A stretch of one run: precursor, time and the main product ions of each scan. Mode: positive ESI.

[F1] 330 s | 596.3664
184.0752 / 100.0%
319.2278 / 67.5%
321.2363 / 17.6%
317.2082 / 16.8%
322.2445 / 9.1%
596.3673 / 8.4%
125.0004 / 7.2%
320.2299 / 6.9%
185.0777 / 6.8%
594.3853 / 6.5%
303.2362 / 6.4%
330.2101 / 6.2%
305.2066 / 5.8%
315.1974 / 5.6%
293.2121 / 5.6%
363.1764 / 5.5%
283.2658 / 4.9%
301.1807 / 4.9%
387.2065 / 4.9%
291.1987 / 4.7%
297.2050 / 4.2%
337.2242 / 4.2%
367.2212 / 4.2%
327.1817 / 4.0%
277.1819 / 4.0%
323.2534 / 3.9%
335.2295 / 3.9%
331.2189 / 3.8%
276.7168 / 3.7%
285.1037 / 3.7%
290.1491 / 3.7%
305.2469 / 3.7%
343.2259 / 3.7%
297.1717 / 3.6%
242.0531 / 3.5%
307.2647 / 3.5%

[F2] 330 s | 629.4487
319.2252 / 100.0%
321.2408 / 78.7%
335.2216 / 57.5%
320.2333 / 26.7%
337.2349 / 18.1%
333.2066 / 17.7%
331.2275 / 15.4%
349.2744 / 12.7%
322.2457 / 10.8%
336.2221 / 9.4%
327.1754 / 8.5%
347.2562 / 8.2%
184.0729 / 7.6%
305.2498 / 7.6%
179.0697 / 7.5%
351.2305 / 6.9%
334.2145 / 6.9%
317.2015 / 5.6%
361.2394 / 5.3%
133.0897 / 5.2%
323.2541 / 5.2%
102.0696 / 5.0%
89.0606 / 4.9%
329.2109 / 4.8%
333.2707 / 4.8%
449.2917 / 4.7%
389.1855 / 4.6%
478.3387 / 4.5%
349.2431 / 4.5%
346.2751 / 4.2%
355.2132 / 4.1%
318.2334 / 4.1%
331.1808 / 4.0%
179.0046 / 3.9%
627.4270 / 3.8%
345.1666 / 3.7%

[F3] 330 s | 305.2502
121.0148 / 100.0%
137.0098 / 81.7%
153.0042 / 22.8%
171.0152 / 20.4%
118.9983 / 17.9%
75.0260 / 10.2%
122.0135 / 8.9%
121.0906 / 6.6%
104.9857 / 6.2%
138.0047 / 4.5%
205.1094 / 4.4%
96.9996 / 4.2%
139.0106 / 4.1%
155.0190 / 4.1%
81.0686 / 3.9%
71.0501 / 3.7%
84.9630 / 3.6%
156.0228 / 3.4%
122.9934 / 3.3%
122.0915 / 3.0%
285.1847 / 3.0%
133.0957 / 2.9%
114.9547 / 2.9%
159.0691 / 2.9%
186.1095 / 2.8%
119.9988 / 2.8%
154.0072 / 2.7%
149.1118 / 2.6%
109.1082 / 2.5%
239.1351 / 2.5%
285.1388 / 2.5%
105.9905 / 2.4%
299.1565 / 2.4%

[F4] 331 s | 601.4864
319.2260 / 100.0%
321.2403 / 53.1%
305.2463 / 20.6%
320.2293 / 13.4%
305.2122 / 13.4%
322.2433 / 6.1%
306.2511 / 4.6%
303.2322 / 4.4%
317.2125 / 4.2%
323.2512 / 3.0%
179.0026 / 2.2%

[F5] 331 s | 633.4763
319.2270 / 100.0%
335.2195 / 97.4%
184.0735 / 91.2%
321.2424 / 65.1%
333.2045 / 34.3%
337.2369 / 26.1%
320.2305 / 24.4%
336.2186 / 18.2%
322.2453 / 16.7%
349.2707 / 15.2%
338.2369 / 11.7%
329.1971 / 9.7%
351.2224 / 8.2%
305.2483 / 6.9%
479.3443 / 6.2%
334.1974 / 6.1%
335.1606 / 6.0%
353.2012 / 5.7%
478.3332 / 5.6%
571.2936 / 5.3%
332.1884 / 4.7%
392.1704 / 4.4%
573.2902 / 4.4%
99.9860 / 4.3%
348.2690 / 4.0%
351.1874 / 3.9%
133.0854 / 3.8%
350.2076 / 3.8%
185.0823 / 3.7%
381.1841 / 3.7%
385.1485 / 3.7%
343.2166 / 3.6%
488.3057 / 3.6%
219.1105 / 3.5%
346.6834 / 3.5%
631.3925 / 3.5%

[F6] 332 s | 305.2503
121.0152 / 100.0%
137.0099 / 73.2%
153.0039 / 23.4%
155.0203 / 20.7%
118.9972 / 18.6%
171.0159 / 17.5%
121.0890 / 16.3%
122.0148 / 12.4%
122.9945 / 8.8%
104.9853 / 8.1%
154.0081 / 6.2%
75.0266 / 5.3%
221.1032 / 5.2%
81.0710 / 5.1%
114.9971 / 5.0%
96.0481 / 4.7%
138.0076 / 4.3%
139.0016 / 4.1%
122.0919 / 3.8%
96.9950 / 3.8%
120.0016 / 3.8%
188.1130 / 3.8%
69.0702 / 3.7%
148.1151 / 3.6%
205.1105 / 3.5%
305.2495 / 3.5%
112.9930 / 3.4%
279.2376 / 3.3%
287.2245 / 3.2%
143.9946 / 3.1%
288.2383 / 3.1%
181.0539 / 3.0%

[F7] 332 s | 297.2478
95.0502 / 100.0%
109.0647 / 24.2%
81.0709 / 22.2%
107.0880 / 20.3%
91.0555 / 20.1%
221.1931 / 19.1%
93.0708 / 17.4%
95.0862 / 16.5%
81.0350 / 14.7%
109.1025 / 13.3%
97.0656 / 12.9%
105.0714 / 12.4%
96.0538 / 11.4%
123.0815 / 10.1%
79.0547 / 8.0%
131.0883 / 7.0%
137.0992 / 7.0%
69.0692 / 6.9%
295.2015 / 6.8%
195.0679 / 6.7%
169.0179 / 6.4%
83.0490 / 6.0%
84.9603 / 6.0%
295.3268 / 6.0%
237.2251 / 5.9%
133.1050 / 5.8%
71.0878 / 5.7%
70.0693 / 5.5%
67.0544 / 5.3%
197.1907 / 5.3%
222.2031 / 5.1%
119.0904 / 5.0%
85.0671 / 4.9%
121.1034 / 4.8%
71.0493 / 4.6%
219.2079 / 4.5%

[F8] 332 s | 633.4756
321.2419 / 100.0%
335.2201 / 95.7%
184.0749 / 85.1%
319.2249 / 85.0%
337.2360 / 43.9%
320.2287 / 35.7%
336.2263 / 29.8%
329.1968 / 28.8%
333.2046 / 24.3%
322.2454 / 14.4%
323.2533 / 9.6%
351.2191 / 9.4%
349.2728 / 9.0%
179.0726 / 8.6%
291.1929 / 6.3%
305.2458 / 6.3%
333.2773 / 5.3%
193.0844 / 5.3%
249.1855 / 5.3%
325.2525 / 5.0%
133.0884 / 5.0%
221.1544 / 5.0%
331.1856 / 4.7%
347.2556 / 4.5%
336.3083 / 4.5%
367.2638 / 4.5%
348.2606 / 4.4%
352.2202 / 4.4%
303.1232 / 4.2%
449.2804 / 4.1%
572.3043 / 4.1%
165.1232 / 4.0%
350.2381 / 4.0%
327.1934 / 4.0%
373.2265 / 3.9%
630.2682 / 3.9%

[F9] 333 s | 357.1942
327.1786 / 100.0%
83.0861 / 28.9%
357.1915 / 25.4%
69.0705 / 21.9%
185.1552 / 14.6%
123.1185 / 12.0%
328.1811 / 11.5%
251.1690 / 9.3%
99.0804 / 7.6%
81.0706 / 7.2%
174.9578 / 7.1%
95.0864 / 6.9%
114.9525 / 6.2%
113.0980 / 5.8%
99.0613 / 5.5%
269.1819 / 5.5%
181.0823 / 5.1%
109.1031 / 5.0%
193.1090 / 5.0%
181.0231 / 4.8%
124.1216 / 4.7%
67.0538 / 4.6%
186.1576 / 4.6%
137.0125 / 4.6%
153.0247 / 4.5%
83.0323 / 4.2%
84.9602 / 4.1%
61.0108 / 4.1%
297.1721 / 4.0%
275.1532 / 4.0%
85.0493 / 3.8%
111.0667 / 3.8%
121.0146 / 3.8%
107.0879 / 3.7%
77.0067 / 3.6%
153.1288 / 3.5%

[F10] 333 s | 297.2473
95.0502 / 100.0%
95.0862 / 39.8%
81.0711 / 24.2%
109.1028 / 19.6%
109.0660 / 13.8%
97.0647 / 13.3%
96.0552 / 13.0%
79.0538 / 13.0%
91.0562 / 12.3%
83.0509 / 11.5%
99.0464 / 11.3%
221.1934 / 9.9%
119.0891 / 9.0%
85.0667 / 9.0%
96.0890 / 8.6%
123.0813 / 8.4%
67.0549 / 7.2%
71.0872 / 6.5%
105.0706 / 6.5%
93.0707 / 6.0%
83.0859 / 5.8%
251.1310 / 5.6%
121.1005 / 5.4%
199.0628 / 5.3%
135.1163 / 5.3%
133.1042 / 5.0%
147.1173 / 4.6%
69.0722 / 4.5%
183.1730 / 4.4%
284.1620 / 4.4%
124.9928 / 4.2%
71.0476 / 4.1%
107.0180 / 4.1%
107.0855 / 4.0%
77.0050 / 3.8%
186.1120 / 3.8%

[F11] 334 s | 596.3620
184.0750 / 100.0%
319.2258 / 47.0%
321.2410 / 16.0%
317.2153 / 7.8%
322.2451 / 6.5%
335.1938 / 6.2%
185.0765 / 6.2%
295.1575 / 6.2%
283.2599 / 4.7%
303.2272 / 4.6%
320.2335 / 4.6%
291.1971 / 4.5%
293.2087 / 4.5%
337.2094 / 4.1%
305.2093 / 3.8%
383.2136 / 3.8%
279.2358 / 3.8%
315.1894 / 3.8%
287.1945 / 3.5%
310.2401 / 3.5%
338.2063 / 3.5%
303.1992 / 3.3%
351.1809 / 3.3%
318.2375 / 3.3%
313.1696 / 3.1%
124.9995 / 2.9%
111.1168 / 2.9%
371.1940 / 2.8%
155.0011 / 2.8%
381.1886 / 2.7%
594.3720 / 2.7%
135.1170 / 2.6%
297.1712 / 2.6%
292.1311 / 2.5%
323.2469 / 2.5%
308.2326 / 2.5%

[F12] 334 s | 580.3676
184.0751 / 100.0%
321.2420 / 44.7%
277.2200 / 27.3%
319.2246 / 17.4%
322.2469 / 14.9%
295.1608 / 12.3%
104.1083 / 9.8%
293.2160 / 8.3%
295.2249 / 8.2%
285.1819 / 7.6%
507.3669 / 7.2%
323.2503 / 6.6%
335.1926 / 6.6%
317.2107 / 6.5%
86.0965 / 6.4%
311.1968 / 6.4%
303.2357 / 6.4%
307.2236 / 6.4%
343.2181 / 6.2%
309.2462 / 5.9%
327.2703 / 5.9%
478.3304 / 5.8%
297.1686 / 5.4%
320.2355 / 5.4%
264.2017 / 5.3%
278.2184 / 5.3%
305.2079 / 5.3%
430.2974 / 5.3%
283.2011 / 5.2%
307.2602 / 5.2%
379.7471 / 5.2%
299.1796 / 5.1%
313.1704 / 5.0%
155.0107 / 4.9%
186.0813 / 4.9%
293.2459 / 4.9%

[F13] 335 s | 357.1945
327.1794 / 100.0%
83.0864 / 24.3%
69.0706 / 22.1%
328.1823 / 20.8%
357.1902 / 12.7%
185.1559 / 12.5%
77.0058 / 10.5%
81.0702 / 9.1%
123.1194 / 7.2%
132.9612 / 6.7%
99.0809 / 6.3%
116.9697 / 6.2%
227.0976 / 5.9%
84.9603 / 5.5%
329.1844 / 5.5%
209.1161 / 5.3%
267.1667 / 4.9%
85.0661 / 4.8%
184.0768 / 4.7%
133.0122 / 4.5%
118.9974 / 4.3%
111.0651 / 3.9%
122.0316 / 3.8%
178.1039 / 3.8%
87.0818 / 3.7%
160.9424 / 3.7%
179.0024 / 3.7%
293.1718 / 3.5%
141.1276 / 3.5%
137.0056 / 3.4%
207.1100 / 3.4%
237.2224 / 3.4%
98.9762 / 3.3%
135.0380 / 3.3%
143.0422 / 3.3%
269.1492 / 3.3%

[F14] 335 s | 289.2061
121.0142 / 100.0%
137.0093 / 65.7%
153.0048 / 37.6%
118.9996 / 28.2%
104.9840 / 17.1%
121.0893 / 14.5%
122.0139 / 13.4%
171.0154 / 12.6%
123.0115 / 12.0%
155.0202 / 10.9%
119.9997 / 9.7%
138.0085 / 8.2%
122.9933 / 8.2%
138.9892 / 6.6%
155.0012 / 6.3%
154.0056 / 5.7%
157.0161 / 5.6%
148.1151 / 4.8%
134.0983 / 4.6%
75.0271 / 4.1%
140.9905 / 3.9%
156.9994 / 3.9%
139.0069 / 3.7%
107.0742 / 3.2%
105.9833 / 3.1%
134.0648 / 2.3%
184.0752 / 2.2%
172.0098 / 2.1%

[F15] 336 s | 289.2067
121.0143 / 100.0%
137.0090 / 66.0%
118.9991 / 37.9%
153.0041 / 34.1%
121.0892 / 22.8%
171.0167 / 19.2%
104.9834 / 17.6%
123.0126 / 16.1%
134.0979 / 15.0%
122.0164 / 12.7%
122.9931 / 11.9%
138.0098 / 8.1%
155.0165 / 7.5%
75.0257 / 6.6%
119.9984 / 6.3%
139.0239 / 5.4%
157.0012 / 4.5%
172.0182 / 4.3%
138.9874 / 4.2%
139.0053 / 4.0%
156.0189 / 4.0%
123.9975 / 3.8%
148.1148 / 3.6%
154.0036 / 3.6%
135.1046 / 3.4%
173.0118 / 3.4%
120.0802 / 3.3%
140.9862 / 3.1%
114.9537 / 3.0%
162.9484 / 2.9%
88.0779 / 2.6%
229.1139 / 2.6%
174.9568 / 2.5%
105.9780 / 2.2%
111.0506 / 2.2%
139.9866 / 2.2%

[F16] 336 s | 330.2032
121.0146 / 100.0%
137.0099 / 54.4%
153.0036 / 33.2%
118.9994 / 29.0%
77.0071 / 21.7%
171.0144 / 13.0%
155.0202 / 12.8%
122.0151 / 12.5%
95.0857 / 9.9%
155.0036 / 8.3%
123.0131 / 7.3%
79.0036 / 6.1%
83.0853 / 6.0%
150.9756 / 5.7%
124.9930 / 5.3%
91.0553 / 5.1%
157.0164 / 5.0%
205.1067 / 4.7%
327.1655 / 4.6%
117.0339 / 4.4%
122.9937 / 4.2%
138.0110 / 4.2%
104.9842 / 4.1%
154.0044 / 4.0%
239.1344 / 3.9%
239.1017 / 3.7%
259.0583 / 3.7%
111.1166 / 3.6%
179.0932 / 3.6%
265.1513 / 3.5%
110.0377 / 3.5%
119.0418 / 3.3%
190.9539 / 3.3%
328.1823 / 3.3%
84.0921 / 3.3%
174.9518 / 3.2%

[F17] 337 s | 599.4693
319.2255 / 100.0%
321.2405 / 37.6%
305.2470 / 16.0%
320.2289 / 15.2%
184.0752 / 12.8%
305.2102 / 7.4%
317.2103 / 5.3%
322.2416 / 3.7%
303.2303 / 3.4%
301.1789 / 3.2%
341.3089 / 3.1%
478.3274 / 2.1%
194.9995 / 2.1%
291.1954 / 2.0%

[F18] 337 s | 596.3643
184.0749 / 100.0%
319.2262 / 41.6%
321.2395 / 21.8%
320.2313 / 7.8%
291.2340 / 7.5%
303.2336 / 6.5%
305.2499 / 6.4%
322.2487 / 5.7%
125.0001 / 5.6%
337.2354 / 5.4%
317.2090 / 5.2%
185.0794 / 4.9%
295.1577 / 4.8%
337.2101 / 4.7%
313.1707 / 4.6%
309.1766 / 4.4%
353.2062 / 4.2%
327.1909 / 4.1%
326.1823 / 3.9%
329.1982 / 3.9%
341.2089 / 3.9%
133.0884 / 3.8%
304.2155 / 3.7%
594.4365 / 3.6%
330.1941 / 3.6%
339.2163 / 3.4%
294.2454 / 3.4%
535.3293 / 3.3%
283.2659 / 3.3%
309.2307 / 3.2%
324.2164 / 3.2%
594.3771 / 3.1%
355.2227 / 3.1%
342.1908 / 3.0%
351.2034 / 3.0%
347.2432 / 3.0%

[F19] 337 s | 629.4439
319.2256 / 100.0%
321.2412 / 71.9%
335.2222 / 64.3%
333.2035 / 48.7%
320.2308 / 26.4%
317.2150 / 12.9%
347.2608 / 12.7%
322.2476 / 12.2%
336.2181 / 11.0%
331.2167 / 10.9%
334.2044 / 9.8%
184.0718 / 9.4%
573.2740 / 8.2%
345.2014 / 8.1%
323.2537 / 8.0%
506.3687 / 7.5%
357.2006 / 7.1%
279.2341 / 7.0%
349.2770 / 6.8%
626.3989 / 6.8%
347.2220 / 6.5%
375.2608 / 6.1%
305.2486 / 5.8%
179.0694 / 5.7%
144.0783 / 5.4%
369.2298 / 5.3%
327.1792 / 5.2%
303.2309 / 5.2%
170.9998 / 5.1%
221.1928 / 4.8%
337.2467 / 4.8%
329.1884 / 4.7%
283.2761 / 4.7%
339.2153 / 4.7%
383.2133 / 4.7%
627.3951 / 4.7%

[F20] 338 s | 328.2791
77.0054 / 100.0%
121.0148 / 91.8%
137.0091 / 89.4%
153.0039 / 23.7%
118.9989 / 20.8%
122.0147 / 18.4%
155.0205 / 13.0%
171.0144 / 12.8%
138.0107 / 12.2%
95.0500 / 11.6%
109.1005 / 10.1%
95.0876 / 9.4%
95.0176 / 8.7%
253.1522 / 8.6%
239.1351 / 7.8%
268.3064 / 7.3%
174.9581 / 7.2%
87.0264 / 7.1%
123.0042 / 6.7%
210.9808 / 6.6%
317.1945 / 6.6%
97.0494 / 6.5%
98.9720 / 6.5%
132.9653 / 6.4%
61.0095 / 6.3%
125.0795 / 6.3%
116.9688 / 5.8%
85.0470 / 5.7%
91.0569 / 5.6%
114.9532 / 5.6%
93.0711 / 5.5%
126.0049 / 5.5%
158.0984 / 5.5%
104.9791 / 5.5%
105.0411 / 5.5%
167.0410 / 5.4%

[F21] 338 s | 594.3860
184.0754 / 100.0%
321.2407 / 36.3%
319.2269 / 16.8%
185.0778 / 11.9%
322.2474 / 7.7%
307.2620 / 5.5%
293.2157 / 5.0%
335.2207 / 5.0%
337.2071 / 4.7%
320.2284 / 4.4%
308.2659 / 4.3%
339.2242 / 4.2%
323.2554 / 4.1%
292.1953 / 3.8%
321.2043 / 3.8%
295.1591 / 3.6%
351.1853 / 3.5%
549.4210 / 3.4%
316.2146 / 3.4%
478.3344 / 3.4%
343.2175 / 3.3%
307.2327 / 3.2%
310.2082 / 3.2%
291.1975 / 2.9%
201.0950 / 2.9%
303.2366 / 2.8%
169.1048 / 2.8%
133.0866 / 2.7%
309.2282 / 2.7%
336.2258 / 2.7%
297.2394 / 2.6%
305.2223 / 2.6%
506.3585 / 2.6%
326.1973 / 2.5%
329.1989 / 2.5%
397.2275 / 2.5%

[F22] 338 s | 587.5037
305.2473 / 100.0%
319.2266 / 82.8%
321.2418 / 59.3%
305.2117 / 16.3%
306.2489 / 16.1%
291.1979 / 15.5%
307.2630 / 13.7%
335.2146 / 12.4%
320.2304 / 12.1%
303.2347 / 10.4%
291.2303 / 7.1%
329.1918 / 6.9%
322.2468 / 6.1%
306.2147 / 5.9%
303.1896 / 5.5%
293.2095 / 4.5%
279.2299 / 4.3%
277.2138 / 4.1%
333.2043 / 4.0%
307.2235 / 3.9%
323.2509 / 3.5%
353.2035 / 3.5%
217.1138 / 3.4%
292.2015 / 3.4%
506.3817 / 3.4%
323.1745 / 3.4%
297.1761 / 3.2%
305.7263 / 3.1%
295.2080 / 3.0%
321.1994 / 3.0%
104.1068 / 2.9%
304.2334 / 2.9%
355.1825 / 2.9%
264.1443 / 2.8%
317.2233 / 2.8%
336.1974 / 2.8%

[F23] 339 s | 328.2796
121.0145 / 100.0%
137.0099 / 65.7%
77.0058 / 38.6%
153.0033 / 26.8%
118.9985 / 22.2%
155.0200 / 14.5%
95.0160 / 13.3%
122.9938 / 12.8%
81.0711 / 10.7%
67.0545 / 8.9%
109.1020 / 7.6%
79.0015 / 7.6%
171.0132 / 7.4%
295.1911 / 6.8%
104.9818 / 6.7%
132.9648 / 6.5%
293.1820 / 6.2%
95.0849 / 6.0%
99.0615 / 5.9%
98.9747 / 5.7%
122.0126 / 5.6%
127.0090 / 4.8%
138.0096 / 4.8%
103.0250 / 4.6%
61.0125 / 4.5%
141.0247 / 4.4%
173.0166 / 4.3%
172.0165 / 4.2%
125.1327 / 4.1%
174.9593 / 4.1%
291.1690 / 4.1%
95.0513 / 4.0%
75.0304 / 3.9%
97.0463 / 3.9%
141.0748 / 3.8%
209.0887 / 3.7%

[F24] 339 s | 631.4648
319.2260 / 100.0%
335.2201 / 70.4%
321.2419 / 46.4%
333.2040 / 24.1%
184.0745 / 20.7%
320.2277 / 16.8%
337.2335 / 16.1%
322.2426 / 13.6%
336.2274 / 9.9%
323.2594 / 7.8%
333.2365 / 7.5%
347.2559 / 7.2%
133.0889 / 6.9%
337.3251 / 6.7%
449.2863 / 6.2%
338.2397 / 5.7%
349.2689 / 5.5%
478.3281 / 4.6%
334.2072 / 4.5%
317.2110 / 4.4%
506.3614 / 4.2%
179.0681 / 4.2%
345.1599 / 4.2%
306.2418 / 4.1%
331.2212 / 3.9%
351.2144 / 3.9%
149.0724 / 3.8%
353.1833 / 3.8%
332.2231 / 3.6%
86.0968 / 3.5%
351.2856 / 3.5%
329.1906 / 3.4%
391.2270 / 3.4%
341.1996 / 3.3%
331.1922 / 3.0%
350.2758 / 3.0%

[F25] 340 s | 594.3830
184.0749 / 100.0%
321.2411 / 42.7%
322.2454 / 16.3%
319.2228 / 15.9%
307.2603 / 7.7%
335.2216 / 7.4%
311.2459 / 7.3%
185.0792 / 7.2%
478.3318 / 6.4%
594.3823 / 6.4%
291.1933 / 6.3%
86.0962 / 5.7%
323.2539 / 5.4%
293.2102 / 5.4%
329.1955 / 4.6%
309.1722 / 4.5%
320.2292 / 4.3%
506.3494 / 4.1%
317.2156 / 4.0%
325.1661 / 4.0%
311.1973 / 3.8%
315.1947 / 3.8%
186.0688 / 3.5%
309.2116 / 3.4%
309.2375 / 3.4%
308.2694 / 3.3%
304.2198 / 3.3%
324.2572 / 3.3%
279.2315 / 3.2%
305.2491 / 3.2%
327.2034 / 3.2%
337.2366 / 3.2%
309.7075 / 3.1%
295.1555 / 3.1%
493.3362 / 3.1%
335.1492 / 3.0%

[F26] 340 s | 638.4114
184.0753 / 100.0%
321.2419 / 14.8%
638.4025 / 12.0%
367.2594 / 5.1%
337.2352 / 4.9%
185.0795 / 4.4%
319.2287 / 4.1%
322.2443 / 4.0%
124.9986 / 3.9%
335.2216 / 3.6%
329.1930 / 3.3%
345.2057 / 2.7%
478.3222 / 2.7%
343.2303 / 2.6%
355.2146 / 2.6%
104.1078 / 2.4%
327.1762 / 2.3%
401.2282 / 2.3%
338.2418 / 2.1%
137.0089 / 2.0%

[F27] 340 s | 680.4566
184.0743 / 100.0%
381.2442 / 20.1%
319.2260 / 12.2%
321.2413 / 11.2%
382.2420 / 7.2%
383.2503 / 7.0%
185.0778 / 6.0%
680.4482 / 4.9%
335.2187 / 4.2%
385.2608 / 3.9%
355.2149 / 3.0%
506.3613 / 2.6%
381.1891 / 2.4%
677.4282 / 2.3%
662.4363 / 2.1%
372.2122 / 2.0%

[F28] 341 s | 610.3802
184.0743 / 100.0%
319.2253 / 46.3%
305.2460 / 16.7%
321.2400 / 8.0%
307.2145 / 7.3%
317.2104 / 5.6%
323.2578 / 5.1%
327.1882 / 5.0%
329.1984 / 5.0%
322.2491 / 4.8%
279.2354 / 4.7%
185.0739 / 4.7%
315.1909 / 4.0%
478.3335 / 4.0%
289.2038 / 3.5%
307.2608 / 3.3%
308.2166 / 3.1%
297.1710 / 3.1%
608.3906 / 3.0%
369.1931 / 3.0%
333.2060 / 3.0%
303.1877 / 2.9%
337.2338 / 2.9%
607.3774 / 2.7%
341.2363 / 2.6%
313.1717 / 2.5%
306.2478 / 2.5%
365.1984 / 2.4%
331.2340 / 2.3%
89.0588 / 2.2%
83.0859 / 2.1%
357.2370 / 2.1%
368.1815 / 2.1%
506.3705 / 2.1%
102.0676 / 2.0%

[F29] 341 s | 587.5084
305.2473 / 100.0%
319.2263 / 73.0%
321.2415 / 49.5%
305.2095 / 20.1%
307.2610 / 17.0%
303.2313 / 15.1%
291.1930 / 13.3%
320.2262 / 12.5%
306.2519 / 11.2%
335.2217 / 11.2%
317.2073 / 8.6%
322.2449 / 8.2%
329.1945 / 7.7%
331.2243 / 6.2%
303.1905 / 6.0%
323.2011 / 5.4%
292.2021 / 5.2%
585.3299 / 5.1%
459.2554 / 5.0%
279.1925 / 4.6%
308.2597 / 4.5%
281.2451 / 4.2%
287.1929 / 4.0%
293.2126 / 4.0%
334.2098 / 4.0%
295.1215 / 4.0%
307.2289 / 4.0%
345.1486 / 4.0%
291.2305 / 3.7%
277.2167 / 3.6%
313.3057 / 3.6%
310.1946 / 3.4%
518.3501 / 3.4%
335.1953 / 3.3%
345.2023 / 3.3%
497.3475 / 3.3%

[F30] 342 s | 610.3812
184.0751 / 100.0%
319.2251 / 36.7%
305.2462 / 18.6%
317.2082 / 11.6%
307.2171 / 11.2%
321.2410 / 10.4%
289.2017 / 6.6%
307.2621 / 6.3%
279.2327 / 5.8%
610.3725 / 5.8%
608.3956 / 5.2%
121.0151 / 5.2%
327.1906 / 4.4%
315.1956 / 3.9%
323.2569 / 3.6%
306.2466 / 3.4%
104.1088 / 3.3%
335.2165 / 3.1%
369.2017 / 3.0%
331.2132 / 3.0%
363.1747 / 2.9%
309.1727 / 2.8%
185.0803 / 2.7%
205.1046 / 2.7%
327.2756 / 2.7%
478.3349 / 2.6%
308.2145 / 2.6%
329.1980 / 2.5%
607.3672 / 2.4%
303.2271 / 2.3%
322.2364 / 2.3%
221.1875 / 2.2%
341.2021 / 2.2%
313.1726 / 2.2%
86.0971 / 2.1%
347.2581 / 2.1%

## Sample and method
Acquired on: maXis
Study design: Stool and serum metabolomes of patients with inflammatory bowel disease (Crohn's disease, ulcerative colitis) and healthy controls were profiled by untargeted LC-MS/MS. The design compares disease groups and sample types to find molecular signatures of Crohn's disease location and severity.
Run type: blank
Dataset: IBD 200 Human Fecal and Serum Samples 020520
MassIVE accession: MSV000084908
